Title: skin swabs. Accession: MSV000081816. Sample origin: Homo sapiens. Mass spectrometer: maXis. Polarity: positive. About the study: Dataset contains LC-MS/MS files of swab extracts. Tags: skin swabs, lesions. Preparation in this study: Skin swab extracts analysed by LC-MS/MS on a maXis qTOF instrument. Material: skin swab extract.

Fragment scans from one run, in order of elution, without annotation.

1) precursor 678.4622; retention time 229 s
114.037 18
123.082 18
191.128 21
235.148 20
311.058 20
338.163 19
387.175 20
448.984 17
449.087 20
457.183 17
485.208 17
661.431 29
676.442 23
678.465 100

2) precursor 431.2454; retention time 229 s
107.030 33
167.041 40
186.112 41
193.047 33
194.052 44
219.149 32
224.134 28
228.120 100
238.161 29
277.089 28
326.173 36
371.207 51
387.090 28
431.248 39

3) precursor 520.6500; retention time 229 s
87.041 25
89.058 51
133.085 100
155.071 16
155.098 17
168.062 19
168.114 17
177.113 28
221.137 26
269.078 22
284.185 16
298.164 18
299.126 17
353.222 27

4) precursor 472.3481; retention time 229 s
104.081 49
117.056 27
161.121 73
205.145 27
219.188 28
228.117 28
237.141 39
267.156 30
321.245 28
421.197 30
428.254 31
436.133 32
455.332 37
472.343 100

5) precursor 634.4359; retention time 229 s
87.043 39
133.083 22
145.127 23
177.109 38
215.141 23
251.975 26
293.185 27
413.248 25
430.659 28
472.304 21
511.277 27
609.693 21
632.214 33
634.434 100

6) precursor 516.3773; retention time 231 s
103.073 20
140.066 36
199.104 18
205.140 24
228.129 18
229.148 30
263.176 27
288.164 18
408.007 22
420.307 24
456.258 24
499.340 100
500.334 23
516.371 91

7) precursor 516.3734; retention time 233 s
103.074 8
117.055 10
131.073 10
140.056 11
187.092 8
191.119 8
267.176 10
292.098 8
397.279 8
499.342 100
500.348 10
506.258 8
514.355 11
516.376 69

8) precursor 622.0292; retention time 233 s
167.944 8
210.920 5
229.925 5
314.049 6
393.965 12
415.985 5
418.199 5
477.975 6
519.260 5
540.012 9
558.018 8
563.081 5
618.173 6
622.031 100

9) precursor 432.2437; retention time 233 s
89.058 19
133.087 24
176.125 24
205.118 19
228.117 100
232.105 22
235.128 26
293.222 20
304.139 18
305.143 20
311.144 18
316.162 18
397.201 27
432.242 52

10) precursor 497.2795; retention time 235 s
89.058 33
110.037 38
133.086 100
141.093 35
181.158 36
183.027 39
193.050 81
193.075 34
237.072 54
237.098 38
255.081 38
298.175 35
427.738 37
491.241 64

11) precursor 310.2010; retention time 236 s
81.071 45
95.079 43
124.936 43
190.092 38
209.994 33
239.179 56
247.168 100
249.176 31
274.152 50
275.155 37
291.156 33
292.194 52
293.160 34
308.226 35

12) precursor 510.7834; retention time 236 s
100.074 28
135.075 37
149.020 60
177.115 45
182.058 43
193.049 100
194.049 30
237.073 32
294.173 30
295.146 58
373.196 28
396.226 32
475.308 29
477.064 39

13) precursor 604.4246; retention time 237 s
89.061 17
101.062 9
134.095 10
147.070 10
229.109 9
365.261 12
522.308 10
587.399 18
588.394 9
589.406 8
599.001 9
600.077 8
602.407 16
604.424 100

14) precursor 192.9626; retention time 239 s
129.011 8
139.001 17
140.000 10
148.978 8
163.089 1
173.957 14
174.949 83
175.954 6
184.989 4
192.962 100

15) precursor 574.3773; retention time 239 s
87.046 71
103.040 60
133.084 33
149.025 41
174.104 33
193.048 32
194.051 37
326.132 42
358.879 32
371.183 42
391.094 40
400.229 42
509.137 35
574.375 100

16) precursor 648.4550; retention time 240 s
101.061 16
103.073 12
133.084 26
145.087 15
193.056 12
301.099 16
351.242 13
380.108 16
454.333 15
613.359 21
617.490 12
626.917 16
629.767 21
648.457 100

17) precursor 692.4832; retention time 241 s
87.036 19
101.056 16
131.067 15
176.080 14
231.137 19
301.193 15
310.220 14
317.136 14
337.210 16
383.067 14
564.191 14
675.467 15
690.385 15
692.475 100

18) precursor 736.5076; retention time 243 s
133.088 15
144.079 31
177.112 22
200.095 12
320.157 12
383.182 17
406.689 12
411.156 13
453.273 14
528.346 15
717.398 12
732.018 12
734.500 14
736.508 100

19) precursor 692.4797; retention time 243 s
89.061 18
133.083 20
199.126 21
219.152 18
294.176 22
321.187 20
342.205 18
399.142 16
427.659 17
620.242 17
654.852 23
690.446 29
690.919 17
692.481 100

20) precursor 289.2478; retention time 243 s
107.084 14
123.043 16
124.112 13
161.055 15
187.092 11
197.140 16
220.073 12
224.923 13
226.179 100
227.137 12
244.187 28
245.148 26
254.939 12
255.134 11

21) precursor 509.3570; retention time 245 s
156.043 27
194.069 24
209.114 33
225.019 34
237.075 40
238.079 24
266.143 29
266.175 100
267.168 24
273.065 28
301.136 25
363.166 25
374.724 24
495.337 30

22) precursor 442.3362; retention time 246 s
95.049 23
117.089 51
129.055 16
149.040 19
163.124 14
175.134 57
191.112 21
193.110 19
233.178 17
265.179 14
289.009 13
425.310 100
426.313 44
442.331 28

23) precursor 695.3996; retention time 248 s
133.085 100
193.043 52
194.049 36
194.089 41
237.077 59
258.111 47
293.200 45
297.115 38
345.162 38
357.941 37
405.183 46
583.230 40
668.792 46
692.419 38

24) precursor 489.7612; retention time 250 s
120.079 66
131.081 20
152.086 24
166.088 100
176.076 23
193.047 51
200.152 27
265.077 22
267.241 21
326.174 30
341.141 22
403.193 26
429.229 22
458.258 20

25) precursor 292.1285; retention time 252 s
99.090 18
105.072 17
132.041 43
133.051 26
150.049 17
151.108 10
157.124 19
158.120 15
164.070 100
211.106 15
211.149 15
233.141 16
239.096 10
249.135 14

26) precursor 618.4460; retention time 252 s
132.068 21
162.059 21
228.987 22
237.116 16
292.924 19
307.213 30
340.198 19
540.013 23
544.762 17
564.352 18
600.230 19
601.404 25
611.306 17
618.442 100

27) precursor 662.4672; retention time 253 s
147.104 17
175.092 18
191.127 22
205.141 29
237.125 18
315.209 14
325.188 15
382.146 15
393.248 14
399.224 14
452.269 18
467.248 17
647.430 13
662.471 100

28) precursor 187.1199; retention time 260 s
125.134 9
127.092 10
129.951 9
145.097 7
145.951 5
163.112 5
169.120 7
187.118 100

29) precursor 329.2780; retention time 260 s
98.102 16
159.084 11
169.156 11
188.084 12
203.108 100
226.218 48
227.137 12
227.216 12
235.240 11
237.126 11
267.175 39
295.179 14
308.904 12
329.281 16

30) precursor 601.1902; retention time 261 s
89.060 8
119.085 12
193.050 8
201.119 8
266.107 11
317.179 10
370.147 9
403.276 8
423.176 9
456.733 9
508.228 10
525.196 10
562.829 12
601.188 100

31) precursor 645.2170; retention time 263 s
87.044 9
101.060 8
110.029 10
173.081 6
185.100 6
193.042 7
266.031 6
286.690 7
293.189 6
300.159 8
337.139 6
357.161 6
643.287 8
645.213 100

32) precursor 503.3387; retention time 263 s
147.094 36
187.077 32
187.152 32
233.122 32
248.174 33
316.671 34
324.114 37
346.683 37
443.004 33
459.359 100
483.362 50
495.776 37
501.225 32
503.341 84

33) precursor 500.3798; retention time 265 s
115.076 29
117.083 46
175.131 100
221.154 29
235.162 32
271.182 32
297.096 34
317.126 40
386.097 29
460.131 36
483.352 86
484.352 33
484.386 36
490.706 31

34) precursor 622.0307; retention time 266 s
162.114 8
228.912 8
248.983 11
250.897 7
289.946 8
329.975 7
331.948 7
345.205 7
377.241 10
386.218 7
475.990 7
609.059 8
619.379 7
622.031 100

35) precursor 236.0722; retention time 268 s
148.112 23
178.118 35
189.129 23
191.140 22
217.086 21
219.046 100
219.110 16
220.045 5
220.097 19
222.067 7

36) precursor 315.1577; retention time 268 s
107.083 24
123.115 27
165.096 26
187.073 58
211.151 23
213.224 28
226.161 39
226.181 49
253.195 59
266.113 28
271.207 53
299.203 50
313.179 28
315.156 100

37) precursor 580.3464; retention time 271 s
193.044 6
196.085 8
228.118 100
229.126 15
237.087 9
263.163 6
309.195 6
325.122 5
362.693 5
375.211 32
376.213 5
435.071 5
447.268 5
577.349 11

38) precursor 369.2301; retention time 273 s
175.075 11
195.100 12
243.205 35
244.219 23
260.173 12
289.158 12
289.212 56
315.132 12
333.201 13
335.220 100
336.234 14
353.230 27
354.236 15
367.258 12

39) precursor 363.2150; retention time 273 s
95.083 19
117.096 14
133.084 11
165.095 14
223.076 13
229.151 14
240.222 11
277.108 11
301.178 15
329.175 12
347.184 18
348.199 11
361.223 19
363.213 100

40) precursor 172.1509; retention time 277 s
114.089 52
126.125 3
128.101 23
142.122 15
156.136 12
170.151 6
172.150 100

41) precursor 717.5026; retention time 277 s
175.096 6
240.229 33
262.210 8
270.243 8
307.263 10
308.291 4
343.297 16
344.297 4
362.284 5
365.277 100
366.280 19
376.305 8
674.432 4
715.589 4

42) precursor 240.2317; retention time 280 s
99.040 28
113.131 53
123.116 100
189.165 37
217.118 54
225.126 34

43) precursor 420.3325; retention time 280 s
103.043 6
135.116 8
137.135 8
178.051 6
206.140 8
268.232 6
293.175 6
297.241 17
359.177 6
359.224 7
381.132 6
407.276 6
418.195 7
420.329 100

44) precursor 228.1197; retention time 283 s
174.091 15
186.977 9
207.057 13
209.111 14
228.117 100

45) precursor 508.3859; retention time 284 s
85.026 18
98.057 24
151.101 21
177.109 19
191.124 40
215.121 21
254.205 25
313.157 17
364.190 17
393.241 17
463.253 21
470.159 17
505.315 19
508.379 100

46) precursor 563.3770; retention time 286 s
103.074 6
206.052 5
228.123 17
230.257 4
231.143 4
296.199 4
345.191 4
347.130 4
385.111 4
397.181 4
424.167 4
498.489 4
505.337 4
563.375 100

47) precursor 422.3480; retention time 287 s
111.076 3
113.022 3
130.088 4
173.135 4
176.130 4
205.147 5
250.157 3
254.155 4
277.168 3
286.269 18
290.266 3
330.299 11
342.300 3
422.346 100

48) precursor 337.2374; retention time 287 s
109.096 30
151.109 22
173.130 38
245.227 33
259.200 22
271.207 28
273.219 100
291.232 73
301.215 52
319.229 87
320.231 64
323.222 34
335.223 30
337.232 55

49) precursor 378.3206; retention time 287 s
213.017 16
240.180 12
273.150 12
275.135 18
286.271 12
335.179 15
339.167 15
343.199 18
360.300 12
361.307 12
376.218 24
376.258 16
376.305 32
378.323 100

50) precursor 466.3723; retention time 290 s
101.059 4
145.049 3
286.274 8
287.268 6
294.192 3
298.181 3
318.219 3
374.324 14
405.313 3
429.162 3
445.170 3
459.759 3
463.756 3
466.374 100

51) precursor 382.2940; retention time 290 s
140.050 15
169.101 12
239.174 14
256.181 13
271.203 32
286.193 12
291.235 19
299.205 19
301.215 22
317.210 100
318.230 13
337.241 21
349.199 17
379.725 25

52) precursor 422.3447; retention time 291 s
85.100 7
131.069 8
133.080 7
161.121 7
186.082 8
220.051 8
241.189 6
242.250 25
255.242 7
275.210 6
354.155 6
369.278 9
376.262 7
422.347 100

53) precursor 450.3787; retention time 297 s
101.060 4
150.103 6
153.126 5
158.079 4
161.143 4
173.098 4
175.142 4
212.233 22
223.125 5
227.217 4
346.258 5
363.313 4
413.313 4
450.379 100

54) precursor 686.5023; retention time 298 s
89.061 8
117.090 9
187.229 9
208.958 8
312.171 7
337.236 8
349.268 9
373.208 11
374.205 7
389.203 7
462.372 13
476.399 8
657.090 8
686.505 100

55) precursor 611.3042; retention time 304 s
189.110 15
193.048 100
194.051 33
237.076 62
341.073 15
385.088 31
386.088 22
423.210 29
577.125 17
577.156 17
578.131 26
593.130 15
609.350 40
611.309 77

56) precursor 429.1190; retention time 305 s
149.029 7
193.048 31
228.121 9
237.071 9
297.036 8
341.068 14
359.076 10
360.079 8
374.868 6
385.093 45
386.091 16
387.093 9
403.117 6
429.116 100

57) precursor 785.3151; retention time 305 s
123.066 13
215.137 12
351.208 10
357.201 70
358.204 13
359.216 13
398.210 14
420.752 28
451.099 100
452.101 21
479.255 10
782.513 13
782.814 10
783.503 21

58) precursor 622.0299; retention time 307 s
89.060 9
101.059 8
205.143 7
225.954 6
265.177 8
288.155 6
316.142 6
327.197 7
342.173 6
352.944 8
390.727 7
540.003 7
558.016 7
622.029 100

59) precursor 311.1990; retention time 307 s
98.982 78
143.010 100
185.115 13
187.110 19
195.142 19
223.163 17
240.110 11
252.166 16
277.220 17
291.188 14
295.138 12
309.116 23
309.203 14
311.201 29

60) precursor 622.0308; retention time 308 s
89.061 6
239.147 7
247.098 6
250.923 6
287.151 8
321.142 10
392.156 6
417.214 7
447.119 6
540.014 8
619.386 6
620.314 6
620.421 13
622.032 100

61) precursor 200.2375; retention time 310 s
131.786 4
157.102 13
181.157 3
200.235 100

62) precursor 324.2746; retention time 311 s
85.064 16
98.987 16
115.070 11
133.087 22
156.984 11
195.123 15
223.171 12
259.173 21
271.151 14
273.234 11
289.208 14
305.204 13
306.246 11
307.243 100

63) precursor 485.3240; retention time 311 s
150.138 8
152.096 8
153.068 11
205.149 9
210.180 7
212.116 7
265.093 7
278.179 9
439.309 9
441.295 9
446.736 12
456.334 7
483.306 11
485.327 100

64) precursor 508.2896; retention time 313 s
80.055 6
87.080 6
99.053 5
103.039 5
133.085 6
169.114 8
172.130 6
213.107 6
254.209 10
281.146 7
428.334 100
429.284 8
429.334 12
479.803 6

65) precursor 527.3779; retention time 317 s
85.062 28
89.058 32
99.044 32
177.108 52
216.092 31
239.149 32
245.208 40
309.195 29
323.188 38
337.250 31
471.350 29
487.072 30
524.378 28
527.380 100

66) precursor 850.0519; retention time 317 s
236.961 9
299.162 14
301.174 9
312.137 6
375.065 7
381.209 8
387.688 7
563.958 9
566.329 6
573.276 7
677.986 6
808.000 100
809.013 15
850.047 38

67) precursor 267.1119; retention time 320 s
93.096 13
98.983 17
107.090 12
125.136 4
137.093 9
175.114 2
211.144 15
235.084 12
252.086 56
253.085 9
264.770 12
267.113 100

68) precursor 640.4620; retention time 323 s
226.215 19
314.265 15
319.232 11
358.293 40
359.297 16
402.321 100
403.324 44
446.346 72
447.351 28
458.290 11
490.372 83
491.372 17
534.401 14
640.463 100

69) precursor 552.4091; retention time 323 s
99.117 17
156.072 16
314.271 90
358.291 100
359.299 15
402.317 85
403.326 25
446.353 59
490.370 27
534.403 18
549.351 16
550.637 17
550.853 17
552.406 100

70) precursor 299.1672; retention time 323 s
88.948 22
91.053 100
105.088 24
159.008 35
159.109 20
161.139 23
221.187 23
253.198 28
270.243 27
271.215 30
281.150 38
281.258 28
283.193 21
297.248 22

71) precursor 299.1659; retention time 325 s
85.102 24
111.114 14
171.114 20
173.092 12
173.130 13
211.151 14
221.187 13
239.183 10
245.199 12
253.190 15
257.250 14
279.227 26
283.153 13
299.164 100

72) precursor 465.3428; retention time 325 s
97.060 2
99.080 5
101.094 3
117.089 3
157.122 24
177.086 5
202.172 2
215.161 6
226.215 100
227.139 2
227.219 10
233.171 3
305.155 3
420.324 6

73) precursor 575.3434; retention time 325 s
103.034 5
125.130 6
150.125 6
165.088 5
277.169 4
299.163 100
300.173 6
318.181 6
340.189 12
351.211 5
411.701 4
516.998 4
545.244 5
573.380 5

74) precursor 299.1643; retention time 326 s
91.054 22
109.097 34
121.063 25
149.132 27
153.067 23
168.135 23
173.141 37
177.124 26
179.141 36
185.134 28
185.190 26
217.121 72
255.209 79
299.165 100

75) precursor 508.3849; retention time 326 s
95.085 7
101.060 7
143.171 6
177.104 6
226.213 100
227.218 7
248.201 6
254.215 8
314.263 11
353.255 6
464.355 15
465.356 12
491.371 8
508.383 46

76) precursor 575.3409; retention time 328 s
91.052 9
97.101 20
213.072 11
254.243 14
255.256 9
257.151 8
299.164 100
299.362 9
300.167 25
301.139 9
317.185 21
340.191 32
359.231 9
573.395 9

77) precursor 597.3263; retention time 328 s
89.053 14
159.103 20
177.110 13
183.059 11
195.093 16
281.160 15
299.162 20
319.229 12
321.147 100
322.152 15
359.280 11
362.172 29
559.285 11
595.379 18

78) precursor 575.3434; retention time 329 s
111.117 5
113.062 7
147.102 6
207.109 6
259.720 7
299.166 100
300.168 15
301.155 6
306.157 5
317.174 5
340.193 11
354.278 6
514.350 5
519.344 6

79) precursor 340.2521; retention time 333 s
139.150 22
149.094 20
153.163 24
165.057 28
185.140 19
214.172 22
223.109 22
237.138 18
257.257 20
299.169 26
321.175 100
322.188 21
325.198 20
340.252 94

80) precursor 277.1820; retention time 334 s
95.092 31
121.060 34
121.101 25
125.131 100
137.133 48
153.042 42
157.121 33
191.082 22
248.129 54
259.175 37
259.202 26
259.232 28
261.179 21
275.274 46

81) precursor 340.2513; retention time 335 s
95.082 27
105.066 34
167.067 29
169.101 28
174.135 25
193.097 47
207.082 25
235.203 32
241.249 28
299.196 25
317.169 45
321.181 100
338.329 24
340.248 86

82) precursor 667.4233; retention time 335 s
118.084 9
321.144 9
327.201 27
345.205 100
346.206 15
368.152 10
370.264 8
386.234 22
387.244 8
484.279 8
505.297 10
580.267 8
665.350 13
665.459 20

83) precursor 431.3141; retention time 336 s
110.076 60
122.056 46
159.125 43
170.135 50
172.129 48
175.146 81
222.976 40
267.207 48
269.189 42
293.152 47
337.219 46
349.206 59
356.258 44
413.314 100

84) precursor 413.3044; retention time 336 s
93.068 24
105.022 30
185.133 25
330.103 32
331.096 23
332.097 29
346.100 25
347.092 45
368.126 29
385.136 33
390.133 100
392.129 26
392.193 28
408.146 55

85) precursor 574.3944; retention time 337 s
133.083 4
177.113 3
179.128 3
251.162 3
289.201 3
299.165 28
299.202 3
300.169 8
340.192 8
367.246 3
427.758 4
428.251 3
572.434 5
574.393 100

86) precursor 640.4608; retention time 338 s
177.110 11
321.147 25
344.219 11
358.290 15
402.320 100
403.336 18
404.329 10
446.347 47
480.751 11
490.363 22
491.377 11
534.404 10
596.437 13
640.458 77

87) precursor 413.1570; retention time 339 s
133.084 27
183.112 24
201.170 22
320.066 21
331.103 45
347.093 27
349.113 100
350.119 54
367.121 42
368.125 26
372.128 39
385.132 72
390.127 36
408.145 35

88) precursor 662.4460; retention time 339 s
89.056 7
175.104 9
206.054 9
256.174 7
269.150 8
295.220 7
299.176 10
301.217 10
415.260 8
482.286 8
633.927 9
636.305 7
660.377 8
662.453 100

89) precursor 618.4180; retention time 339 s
156.073 9
229.147 13
239.132 11
258.279 11
287.949 10
321.143 15
339.192 11
391.293 12
407.228 9
411.253 9
413.991 12
616.385 14
616.474 9
618.416 100

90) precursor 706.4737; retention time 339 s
110.035 19
254.196 17
275.173 12
281.172 12
320.231 12
331.135 13
559.303 24
606.341 13
651.603 17
665.692 12
677.437 16
703.951 12
704.436 15
706.464 100

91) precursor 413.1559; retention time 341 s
287.040 50
331.099 66
349.107 100
350.115 60
357.215 45
385.137 71
388.139 50
390.129 50
390.147 55
393.296 53
394.032 58
406.746 51
408.151 60
411.256 54
